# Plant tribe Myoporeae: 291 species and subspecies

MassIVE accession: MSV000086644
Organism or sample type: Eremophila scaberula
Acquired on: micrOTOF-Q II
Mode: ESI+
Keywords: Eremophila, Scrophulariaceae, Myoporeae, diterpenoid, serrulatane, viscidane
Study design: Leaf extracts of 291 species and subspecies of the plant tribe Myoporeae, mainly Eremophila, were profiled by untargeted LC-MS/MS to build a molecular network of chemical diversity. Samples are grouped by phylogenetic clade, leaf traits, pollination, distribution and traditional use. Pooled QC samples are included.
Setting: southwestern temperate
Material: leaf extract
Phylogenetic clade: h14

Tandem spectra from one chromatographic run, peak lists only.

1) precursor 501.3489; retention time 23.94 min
67.0541, 85; 81.0705, 71; 95.0850, 113; 109.0996, 547; 110.1021, 62; 145.0615, 59; 175.0718, 58; 183.1726, 95; 191.0688, 88; 193.0847, 764; 194.0841, 64; 201.1854, 99; 205.0833, 86; 217.0840, 455; 219.1018, 108; 227.1078, 67; 227.1785, 72; 231.1027, 203; 245.1190, 87; 255.1693, 69; 283.1646, 211; 284.1758, 57; 301.1806, 1000; 302.1824, 244; 303.1948, 363; 304.2090, 69; 319.1937, 140; 320.1970, 74

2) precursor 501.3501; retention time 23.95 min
67.0535, 33; 71.0855, 35; 85.1014, 36; 95.0831, 57; 109.1000, 285; 110.1056, 44; 183.1733, 71; 191.0715, 44; 193.0850, 461; 194.0885, 66; 199.1124, 41; 201.1822, 52; 203.1059, 64; 205.0825, 72; 207.0975, 36; 217.0834, 134; 219.1045, 33; 231.1026, 139; 232.1069, 36; 245.1194, 57; 245.1568, 32; 273.1852, 51; 283.1625, 53; 301.1789, 596; 302.1834, 112; 303.1945, 241; 319.1905, 118; 501.3521, 1000

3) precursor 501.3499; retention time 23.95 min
67.0540, 57; 81.0682, 35; 83.0881, 40; 95.0841, 71; 109.1013, 328; 173.0587, 30; 175.0727, 55; 183.1770, 62; 191.0668, 44; 193.0851, 557; 201.1790, 77; 205.0870, 49; 217.0845, 133; 217.1245, 72; 218.0939, 46; 219.0987, 74; 227.1017, 32; 231.1001, 190; 241.1178, 39; 245.1192, 72; 255.1723, 31; 283.1679, 67; 301.1789, 632; 302.1797, 147; 303.1923, 390; 317.1724, 62; 319.1922, 114; 501.3563, 1000

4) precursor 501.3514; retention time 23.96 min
67.0524, 66; 71.0834, 30; 81.0664, 47; 83.0879, 43; 109.1016, 284; 177.0890, 30; 179.0704, 41; 183.1705, 44; 191.0680, 42; 193.0870, 502; 194.0877, 49; 201.0870, 45; 201.1881, 46; 205.0867, 57; 217.0849, 141; 219.0982, 48; 231.1017, 113; 232.1030, 40; 245.1156, 76; 255.1767, 28; 259.1368, 35; 283.1635, 117; 301.1795, 637; 302.1842, 186; 303.1931, 415; 304.1925, 38; 319.1900, 101; 501.3564, 1000

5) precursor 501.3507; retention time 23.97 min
67.0531, 54; 83.0875, 44; 85.1026, 44; 95.0849, 67; 109.1006, 298; 183.1717, 86; 191.0681, 76; 193.0863, 535; 194.0881, 67; 201.1858, 46; 205.0867, 66; 217.0901, 154; 218.0909, 40; 219.0962, 33; 227.1044, 54; 231.1013, 152; 232.1033, 38; 241.1398, 35; 245.1182, 77; 255.1768, 38; 283.1639, 75; 301.1775, 678; 302.1780, 169; 303.1936, 439; 304.2025, 49; 319.1874, 83; 320.1912, 36; 501.3531, 1000

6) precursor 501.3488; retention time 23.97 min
67.0531, 36; 83.0846, 66; 85.0995, 32; 95.0843, 96; 109.0994, 349; 183.1726, 58; 191.0701, 65; 193.0857, 521; 194.0880, 70; 201.1885, 76; 203.1019, 33; 205.0868, 79; 217.0828, 186; 219.1008, 43; 227.1120, 43; 227.1777, 38; 231.1002, 181; 232.1034, 42; 233.1096, 61; 245.1155, 79; 283.1700, 74; 301.1789, 749; 302.1817, 198; 303.1942, 452; 304.1965, 43; 317.1757, 34; 319.1894, 106; 501.3538, 1000

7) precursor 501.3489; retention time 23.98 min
67.0521, 46; 71.0833, 26; 81.0708, 38; 95.0865, 74; 97.1006, 29; 109.1021, 236; 175.0723, 38; 177.0863, 29; 183.1722, 74; 193.0860, 518; 194.0895, 49; 201.1852, 61; 205.0833, 81; 217.0845, 120; 218.0909, 46; 227.1057, 46; 227.1803, 30; 231.0976, 169; 245.1121, 71; 283.1682, 76; 301.1774, 694; 302.1811, 128; 303.1956, 400; 304.1968, 37; 317.1711, 30; 319.1881, 94; 483.3307, 30; 501.3533, 1000

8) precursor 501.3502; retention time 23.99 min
67.0509, 46; 83.0866, 27; 95.0845, 57; 109.1009, 294; 173.0574, 38; 179.0746, 33; 183.1746, 105; 184.1753, 31; 191.0701, 58; 193.0855, 559; 194.0878, 73; 201.0901, 35; 201.1870, 44; 203.1068, 37; 205.0830, 90; 217.0835, 162; 218.0915, 37; 231.1008, 179; 233.1107, 29; 245.1171, 50; 255.1748, 27; 283.1681, 62; 301.1787, 844; 302.1797, 165; 303.1944, 385; 304.2004, 35; 319.1897, 86; 501.3547, 1000

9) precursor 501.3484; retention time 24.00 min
67.0522, 47; 71.0836, 32; 81.0693, 34; 83.0842, 47; 95.0853, 58; 109.1011, 328; 179.0692, 44; 183.1715, 50; 191.0727, 63; 193.0853, 604; 194.0875, 55; 201.1832, 85; 203.0677, 32; 205.0866, 72; 217.0880, 157; 218.0928, 36; 219.0987, 37; 231.1005, 161; 245.1158, 68; 255.1726, 38; 283.1809, 47; 301.1805, 625; 302.1880, 163; 303.1938, 406; 304.2011, 45; 317.1667, 39; 319.1930, 92; 501.3538, 1000

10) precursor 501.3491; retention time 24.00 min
67.0541, 42; 85.1024, 32; 95.0872, 46; 109.1009, 270; 110.1023, 38; 175.0734, 51; 179.0696, 37; 183.1741, 89; 191.0654, 53; 193.0858, 542; 194.0885, 35; 201.1867, 65; 205.0859, 48; 217.0866, 155; 218.0924, 32; 219.0969, 57; 227.1062, 33; 227.1761, 35; 231.1017, 157; 245.1141, 82; 255.1783, 38; 283.1674, 72; 301.1793, 649; 302.1841, 147; 303.1946, 368; 304.2021, 51; 319.1872, 90; 501.3560, 1000

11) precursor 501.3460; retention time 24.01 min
67.0528, 73; 71.0856, 64; 81.0690, 53; 83.0842, 54; 85.0985, 43; 95.0841, 103; 109.0998, 481; 173.0580, 59; 175.0727, 39; 183.1714, 100; 191.0738, 57; 193.0846, 668; 194.0862, 66; 201.1838, 82; 205.0892, 80; 217.0865, 208; 219.1002, 41; 227.1780, 40; 231.1015, 273; 233.1254, 38; 245.1183, 50; 255.1713, 56; 283.1664, 74; 301.1777, 1000; 302.1839, 149; 303.1933, 598; 304.2003, 88; 319.1899, 146

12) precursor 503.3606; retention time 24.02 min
71.0833, 57; 95.0860, 108; 109.1026, 203; 110.1056, 60; 165.0568, 43; 175.0739, 46; 179.0731, 53; 183.1724, 129; 191.0672, 52; 193.0864, 551; 194.0876, 126; 201.1822, 90; 205.0884, 45; 217.0798, 143; 218.0856, 66; 219.0992, 74; 227.1089, 103; 231.1008, 140; 245.1171, 74; 255.1687, 43; 255.2117, 48; 283.1752, 61; 301.1782, 641; 302.1832, 254; 303.1957, 1000; 304.2007, 264; 319.1960, 100; 501.3542, 757

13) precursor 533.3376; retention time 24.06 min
109.0979, 71; 219.0645, 54; 303.1973, 120; 329.1839, 121; 345.1683, 47; 347.1875, 86; 348.1902, 52; 349.1978, 73; 513.3214, 111; 513.3973, 63; 514.3168, 51; 515.3322, 1000; 516.3408, 457; 517.3391, 64

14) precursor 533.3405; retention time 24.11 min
303.2015, 53; 329.1770, 109; 347.1889, 82; 514.3362, 56; 515.3330, 1000; 516.3359, 374; 517.3500, 47; 533.3415, 43

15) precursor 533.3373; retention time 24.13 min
219.0633, 48; 303.1978, 45; 329.1729, 98; 347.1809, 123; 348.1875, 66; 349.1962, 38; 513.3141, 70; 514.3304, 65; 515.3373, 1000; 516.3419, 393; 517.3426, 94

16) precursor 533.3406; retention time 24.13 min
194.1149, 36; 203.1763, 31; 219.0682, 31; 303.2088, 43; 329.1743, 129; 330.1745, 35; 347.1889, 62; 513.3260, 31; 515.3355, 1000; 516.3398, 358; 516.4872, 31; 517.3358, 119

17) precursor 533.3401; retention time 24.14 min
137.1457, 34; 193.0867, 42; 303.1898, 67; 329.1696, 50; 347.1807, 80; 514.3140, 49; 515.3337, 1000; 515.4772, 62; 516.3410, 377; 516.4188, 112; 517.3439, 74

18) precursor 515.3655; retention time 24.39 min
67.0538, 79; 69.0689, 79; 81.0728, 63; 85.0987, 54; 95.0851, 95; 97.1062, 53; 109.0993, 264; 121.0973, 53; 163.0511, 84; 177.0615, 46; 193.0849, 369; 194.0842, 58; 205.0843, 64; 215.1100, 64; 217.0888, 72; 218.0984, 49; 219.1084, 57; 228.1700, 53; 231.0971, 151; 231.1258, 103; 245.1272, 59; 301.1804, 584; 302.1843, 130; 303.1927, 80; 319.1878, 132; 341.3148, 62; 414.6594, 48; 515.3726, 1000

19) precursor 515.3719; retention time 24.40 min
68.0584, 52; 71.0848, 76; 109.1041, 240; 142.1120, 70; 179.1926, 57; 193.0844, 432; 194.0875, 51; 197.1904, 54; 201.0922, 64; 215.1164, 63; 217.0828, 291; 227.1035, 83; 231.1044, 78; 233.1128, 54; 301.1797, 354; 302.1851, 97; 303.1866, 144; 317.1714, 52; 319.1914, 70; 320.1853, 81; 498.3655, 62; 515.3735, 1000

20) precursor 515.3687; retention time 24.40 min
67.0543, 94; 81.0687, 50; 95.0868, 52; 109.1019, 133; 175.0753, 49; 191.0759, 57; 193.0828, 236; 217.0871, 58; 218.0876, 52; 227.1079, 40; 231.1213, 72; 245.1138, 56; 245.1476, 45; 254.2623, 42; 301.1797, 371; 301.3105, 47; 302.1794, 96; 303.1889, 85; 319.1867, 102; 515.3691, 1000

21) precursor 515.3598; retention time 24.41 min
57.0724, 100; 81.0672, 143; 109.1009, 221; 110.0983, 127; 123.1129, 129; 177.0882, 139; 193.0846, 728; 194.0974, 96; 197.2049, 100; 203.1900, 144; 205.1101, 125; 209.0911, 98; 215.2039, 150; 217.0899, 551; 218.1017, 107; 218.1471, 98; 219.1015, 141; 227.1915, 111; 231.0989, 266; 233.2075, 107; 245.1171, 187; 283.1662, 269; 301.1790, 1000; 302.1814, 250; 303.1885, 342; 319.1889, 334; 416.3283, 111; 471.0052, 111

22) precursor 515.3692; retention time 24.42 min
83.0826, 57; 95.0825, 102; 105.0712, 62; 109.1037, 147; 170.0645, 45; 171.0945, 60; 171.1404, 63; 177.1648, 59; 193.0866, 379; 194.0774, 46; 217.0812, 120; 217.1359, 65; 219.1012, 87; 227.1062, 57; 231.0943, 137; 245.1117, 70; 255.1618, 69; 283.1684, 48; 284.1847, 45; 301.1770, 488; 302.1857, 83; 303.1916, 133; 317.1816, 80; 318.1893, 54; 319.1895, 63; 344.2570, 59; 498.3703, 71; 515.3749, 1000

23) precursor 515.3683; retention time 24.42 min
81.0674, 78; 83.0862, 95; 109.1005, 178; 123.1148, 63; 177.0861, 57; 191.0774, 55; 193.0872, 355; 194.0895, 40; 197.1940, 43; 199.0987, 57; 205.0894, 83; 211.1441, 58; 215.1284, 51; 215.2016, 47; 217.0898, 183; 227.1104, 57; 227.2306, 54; 231.0962, 46; 273.1752, 50; 283.1620, 93; 301.1781, 637; 301.2914, 61; 302.1794, 169; 303.1937, 276; 319.1904, 98; 515.3729, 1000

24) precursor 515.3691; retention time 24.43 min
95.0857, 39; 109.0998, 152; 123.1229, 52; 175.0683, 44; 193.0864, 197; 194.0852, 46; 205.0819, 45; 215.2049, 57; 217.0917, 136; 218.0891, 54; 219.0944, 102; 227.0999, 55; 231.0984, 77; 233.1295, 47; 245.1245, 57; 278.1869, 46; 283.1633, 57; 283.2082, 52; 283.2895, 39; 301.1774, 590; 302.1826, 110; 303.1963, 200; 315.2607, 40; 317.2155, 75; 319.1893, 68; 353.1830, 42; 497.3736, 41; 515.3726, 1000

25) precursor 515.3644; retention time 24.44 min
69.0742, 67; 81.0769, 67; 95.0854, 88; 97.1012, 109; 109.1008, 263; 135.1147, 65; 137.1277, 58; 179.0551, 61; 189.0780, 61; 191.0724, 110; 193.0870, 419; 199.1333, 71; 201.0914, 80; 203.1032, 72; 217.0901, 125; 218.0875, 58; 227.0992, 93; 231.1020, 121; 232.1195, 108; 233.1130, 67; 255.1719, 95; 273.1889, 60; 300.2488, 72; 301.1805, 1000; 302.1835, 194; 303.1931, 398; 319.1872, 166; 497.3897, 65

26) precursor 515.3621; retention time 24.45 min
69.0676, 115; 81.0696, 98; 83.0858, 111; 97.1008, 167; 109.1009, 271; 123.1179, 113; 157.1534, 90; 175.0778, 122; 179.2008, 88; 185.0912, 85; 193.0839, 1000; 205.0793, 181; 217.0849, 317; 219.1002, 150; 219.1330, 93; 227.1021, 118; 227.1815, 101; 231.0999, 475; 245.1120, 144; 255.1757, 156; 257.1043, 88; 283.1547, 113; 285.1773, 105; 291.2360, 84; 301.1766, 955; 302.1871, 293; 303.1923, 398; 319.1840, 152

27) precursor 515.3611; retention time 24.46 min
67.0518, 37; 71.0827, 36; 109.1021, 264; 123.1170, 42; 159.1351, 45; 165.1529, 37; 175.0891, 53; 193.0839, 324; 195.1255, 34; 203.0914, 48; 205.0817, 44; 207.0786, 40; 217.0837, 148; 218.0927, 34; 231.0998, 146; 231.1696, 52; 245.1157, 66; 255.1684, 53; 273.1786, 39; 283.1636, 58; 301.1768, 510; 301.2545, 54; 302.1889, 60; 303.1956, 317; 319.1849, 74; 319.2477, 39; 320.1867, 43; 515.3656, 1000

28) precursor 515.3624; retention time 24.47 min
85.1029, 143; 109.1011, 788; 160.0918, 146; 179.1776, 150; 191.0672, 106; 193.0863, 970; 217.0871, 244; 218.0847, 92; 227.1010, 103; 231.0992, 220; 241.1247, 119; 245.1159, 104; 262.2437, 134; 283.1713, 146; 301.1816, 1000; 302.1810, 308; 303.1939, 590; 319.1965, 324; 320.2144, 90; 480.4119, 90

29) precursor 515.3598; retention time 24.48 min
67.0536, 151; 69.0713, 84; 81.0719, 82; 95.0815, 112; 109.0995, 251; 110.1067, 115; 111.0829, 74; 145.0963, 66; 157.0919, 89; 189.1147, 67; 193.0845, 599; 194.0871, 135; 205.1132, 87; 217.0883, 126; 220.0889, 65; 228.1172, 72; 231.0977, 267; 233.2097, 80; 235.1366, 75; 245.1178, 72; 273.1836, 101; 283.1643, 125; 301.1765, 1000; 301.2561, 135; 302.1839, 382; 303.1913, 407; 319.1897, 131; 499.4632, 66

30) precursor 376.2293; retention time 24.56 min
209.1240, 605; 292.1980, 688; 293.1970, 439; 302.1874, 1000

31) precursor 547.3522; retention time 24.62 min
303.2067, 74; 329.1716, 92; 334.1929, 55; 527.3215, 110; 528.3424, 99; 529.3501, 1000; 530.3514, 344; 531.3699, 136

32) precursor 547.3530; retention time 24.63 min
151.1064, 47; 159.1279, 49; 221.0842, 50; 303.1841, 69; 304.1990, 48; 329.1669, 106; 347.1838, 90; 347.2468, 63; 354.1844, 55; 356.2974, 49; 374.3341, 55; 501.3556, 51; 527.3182, 54; 528.3273, 64; 529.3467, 1000; 530.3513, 509; 531.3055, 64; 531.3698, 84

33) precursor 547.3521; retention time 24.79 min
183.1735, 32; 201.1808, 36; 221.0782, 32; 303.2000, 31; 329.1742, 59; 347.1850, 76; 527.3361, 87; 528.3334, 104; 529.3525, 1000; 530.3480, 393; 531.3469, 73

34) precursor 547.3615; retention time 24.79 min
109.0981, 32; 219.0594, 33; 303.1918, 40; 303.2442, 49; 327.1578, 38; 329.1732, 138; 345.1775, 35; 347.1715, 99; 527.3282, 68; 528.3437, 94; 529.3513, 1000; 530.3481, 448; 531.3482, 79

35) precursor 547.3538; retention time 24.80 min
303.1852, 41; 329.1737, 71; 330.1701, 40; 347.1832, 92; 349.2275, 31; 527.3380, 76; 528.3402, 105; 529.3517, 1000; 530.3553, 479; 531.3704, 49

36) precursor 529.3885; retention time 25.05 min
109.0993, 157; 185.1181, 64; 193.0852, 181; 194.1267, 72; 217.1198, 67; 219.1000, 57; 231.0978, 97; 255.1661, 77; 283.1711, 84; 301.1808, 281; 302.1836, 59; 303.1824, 62; 304.2181, 67; 512.3442, 55; 529.3865, 1000

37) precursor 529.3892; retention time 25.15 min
67.0517, 127; 95.1165, 49; 109.0983, 164; 123.1190, 67; 147.0815, 55; 190.0963, 67; 193.0832, 376; 199.1128, 55; 203.0673, 55; 205.0868, 79; 213.1709, 56; 217.0819, 51; 219.0922, 70; 227.0959, 60; 231.1085, 104; 233.1134, 56; 283.1700, 100; 301.1795, 358; 302.1786, 98; 303.1781, 78; 317.1669, 55; 529.3826, 1000

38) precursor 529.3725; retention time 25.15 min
67.0528, 50; 81.1080, 51; 109.0998, 276; 161.1543, 70; 191.0934, 70; 193.1085, 99; 203.0961, 63; 217.0840, 62; 218.1068, 50; 219.0892, 67; 227.1732, 49; 231.1030, 91; 283.1666, 69; 284.1926, 58; 301.1762, 1000; 302.1831, 108; 303.2160, 52; 304.1846, 60; 319.1856, 197

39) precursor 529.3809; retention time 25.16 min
81.0694, 42; 85.0984, 45; 97.1153, 47; 109.1008, 198; 131.0791, 45; 191.0827, 52; 193.0844, 321; 199.1520, 45; 205.0879, 56; 205.1759, 45; 217.0887, 91; 227.1077, 59; 228.2001, 50; 231.1075, 67; 245.1245, 51; 283.1608, 154; 301.1810, 554; 302.1800, 152; 303.1909, 56; 317.1944, 56; 319.1920, 73; 320.1968, 57; 511.3802, 44; 529.3839, 1000

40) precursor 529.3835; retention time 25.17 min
83.0832, 47; 85.1060, 61; 109.1008, 237; 191.0667, 83; 193.0842, 384; 194.0764, 58; 205.0892, 104; 211.2072, 50; 215.1031, 49; 217.0837, 65; 217.1307, 47; 219.1185, 50; 227.1049, 68; 227.1796, 53; 229.2143, 58; 231.1001, 169; 245.1095, 74; 256.1638, 57; 283.1574, 70; 301.1770, 670; 302.1882, 131; 303.1905, 79; 317.1685, 102; 319.1810, 57; 350.2421, 50; 511.3846, 76; 529.3821, 1000

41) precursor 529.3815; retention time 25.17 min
67.0652, 51; 69.0684, 116; 83.0923, 58; 95.0891, 53; 109.1012, 240; 177.0549, 53; 179.0660, 56; 189.1456, 53; 193.0848, 344; 194.0960, 57; 205.0932, 85; 206.1393, 62; 207.1346, 47; 211.2078, 47; 217.0872, 124; 218.0896, 79; 219.0986, 78; 229.2159, 47; 230.1485, 49; 231.0982, 112; 241.1204, 47; 245.1139, 127; 283.1701, 114; 301.1810, 526; 302.1802, 205; 303.1982, 126; 319.1819, 63; 529.3845, 1000

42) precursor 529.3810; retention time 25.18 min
89.0641, 43; 90.0570, 64; 109.1012, 175; 110.1117, 56; 123.1220, 50; 157.1111, 53; 175.0721, 53; 191.0654, 68; 193.0859, 241; 201.0908, 50; 203.0708, 72; 211.2044, 52; 217.0893, 120; 227.1124, 53; 231.0991, 79; 285.1702, 46; 301.1788, 654; 302.1890, 71; 303.1904, 131; 304.2095, 45; 319.1859, 44; 511.3809, 59; 529.3886, 1000

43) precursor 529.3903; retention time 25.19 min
69.0839, 58; 95.0865, 131; 99.1108, 63; 109.0981, 159; 175.1067, 68; 185.1198, 53; 193.0883, 204; 205.0873, 57; 211.2096, 64; 217.0836, 184; 225.1212, 53; 227.0968, 64; 229.2200, 66; 231.1172, 169; 245.1165, 86; 283.1698, 104; 283.2154, 61; 284.1690, 60; 301.1776, 563; 302.1914, 134; 303.1868, 145; 303.2402, 84; 304.2061, 56; 319.1765, 82; 529.3892, 1000

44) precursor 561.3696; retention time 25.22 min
169.1175, 52; 237.1121, 114; 303.1997, 110; 321.1819, 56; 347.1860, 53; 541.3580, 71; 543.3643, 1000; 544.3641, 308; 545.3624, 91; 545.4445, 61

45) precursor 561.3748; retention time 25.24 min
189.1231, 43; 203.1729, 53; 237.1093, 45; 332.2475, 48; 347.1741, 51; 350.2276, 41; 530.4250, 39; 541.3461, 105; 543.3671, 1000; 544.3762, 230; 545.3760, 87

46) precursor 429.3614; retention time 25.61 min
69.0672, 80; 81.0668, 61; 85.0995, 127; 119.0858, 46; 149.0961, 93; 163.1098, 110; 164.1275, 53; 165.0901, 1000; 165.1468, 93; 166.0942, 188; 175.1112, 56; 177.1074, 80; 191.1034, 153; 205.1214, 173; 206.1183, 56; 219.1368, 204; 261.1851, 69; 275.1952, 50; 289.2067, 46; 359.2980, 48; 373.3048, 60; 401.3253, 60

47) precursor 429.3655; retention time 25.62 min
71.0828, 100; 97.1024, 52; 109.0966, 75; 159.1139, 55; 161.1497, 57; 163.1099, 164; 165.0912, 1000; 166.0968, 170; 177.0893, 82; 191.1037, 129; 205.1208, 74; 219.1367, 112; 247.1694, 63; 255.2759, 55; 261.1899, 61; 275.1979, 74; 317.2468, 53

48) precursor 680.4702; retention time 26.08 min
551.3274, 115; 607.3951, 285; 608.3982, 178; 608.5177, 53; 609.3646, 51; 663.4482, 1000; 663.8002, 36; 664.4531, 513; 665.4462, 113

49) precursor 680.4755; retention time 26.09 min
495.2566, 67; 551.3225, 157; 552.3470, 39; 607.3809, 408; 608.3907, 172; 609.3773, 44; 663.3197, 42; 663.4503, 1000; 664.4533, 520; 665.4626, 163

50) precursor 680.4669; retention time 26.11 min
495.2738, 42; 551.3442, 74; 552.3303, 56; 607.3879, 403; 608.3908, 238; 609.4186, 41; 662.6382, 37; 663.4423, 1000; 663.6664, 84; 663.7317, 44; 664.4518, 549; 665.4707, 112; 665.6238, 45

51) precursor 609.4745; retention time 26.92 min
99.0778, 56; 111.0492, 52; 165.0907, 1000; 166.0928, 141; 181.1195, 175; 203.1738, 80; 205.1288, 57; 231.1389, 64; 385.2403, 62; 427.3506, 110; 428.3661, 115; 430.4168, 49
